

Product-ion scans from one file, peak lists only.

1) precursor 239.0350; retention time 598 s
239.0350 | 10000
211.0401 | 621
210.0323 | 79
195.0451 | 617
167.0503 | 139
